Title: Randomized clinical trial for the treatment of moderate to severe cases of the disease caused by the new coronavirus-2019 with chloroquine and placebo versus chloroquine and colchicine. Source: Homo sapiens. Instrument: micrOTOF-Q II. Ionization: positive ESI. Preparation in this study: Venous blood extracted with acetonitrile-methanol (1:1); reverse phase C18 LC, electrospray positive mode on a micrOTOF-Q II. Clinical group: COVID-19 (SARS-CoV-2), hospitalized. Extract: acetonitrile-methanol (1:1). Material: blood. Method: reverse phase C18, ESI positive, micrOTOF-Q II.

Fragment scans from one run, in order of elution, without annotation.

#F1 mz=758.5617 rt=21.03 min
[
758.562/100%
124.993/5%
184.076/4%
397.276/1%
104.096/1%
756.423/1%
594.267/1%
120.963/1%
398.869/1%
721.355/1%
]

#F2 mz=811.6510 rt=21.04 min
[
627.541/100%
811.645/80%
628.534/50%
457.257/40%
381.288/31%
629.536/29%
104.098/21%
184.086/19%
124.994/18%
596.252/13%
]

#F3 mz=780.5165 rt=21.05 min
[
780.521/100%
124.994/10%
104.102/8%
98.980/7%
411.137/6%
286.969/6%
489.193/6%
729.436/6%
95.090/6%
575.510/5%
]

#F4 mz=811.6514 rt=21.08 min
[
811.663/100%
627.536/86%
628.531/78%
629.523/61%
341.301/27%
104.100/26%
119.084/25%
184.068/19%
342.286/17%
107.078/14%
]

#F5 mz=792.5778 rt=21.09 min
[
792.585/100%
124.992/15%
652.541/11%
148.115/8%
109.093/7%
266.246/7%
778.747/6%
644.886/6%
381.312/6%
682.449/6%
]

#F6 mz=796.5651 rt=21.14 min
[
796.561/100%
737.438/26%
184.073/23%
520.395/23%
536.905/17%
107.080/16%
697.754/14%
104.107/13%
379.076/13%
699.417/13%
]

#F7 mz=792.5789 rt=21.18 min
[
792.570/100%
98.978/7%
104.099/7%
592.363/6%
607.556/6%
653.560/5%
660.853/5%
418.034/4%
282.006/4%
536.620/4%
]

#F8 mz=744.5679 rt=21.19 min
[
744.563/100%
742.488/44%
727.547/27%
741.505/13%
371.215/11%
385.163/7%
378.954/7%
686.372/7%
303.169/7%
486.903/7%
]

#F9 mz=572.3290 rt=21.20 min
[
572.328/100%
124.997/36%
415.206/14%
371.233/13%
417.229/13%
556.023/13%
107.039/12%
286.998/11%
184.061/10%
506.335/10%
]

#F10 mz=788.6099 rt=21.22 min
[
788.610/100%
605.540/37%
606.546/11%
184.075/7%
604.514/7%
771.596/6%
772.584/6%
603.525/5%
676.279/4%
396.984/4%
]

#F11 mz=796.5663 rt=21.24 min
[
796.569/100%
124.997/59%
98.982/19%
284.199/16%
489.376/16%
762.463/16%
508.050/16%
673.805/16%
558.398/15%
755.488/15%
]

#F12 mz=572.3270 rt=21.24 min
[
572.329/100%
124.997/22%
371.211/21%
415.242/21%
313.253/17%
255.234/17%
110.057/13%
520.280/13%
184.074/12%
398.299/12%
]
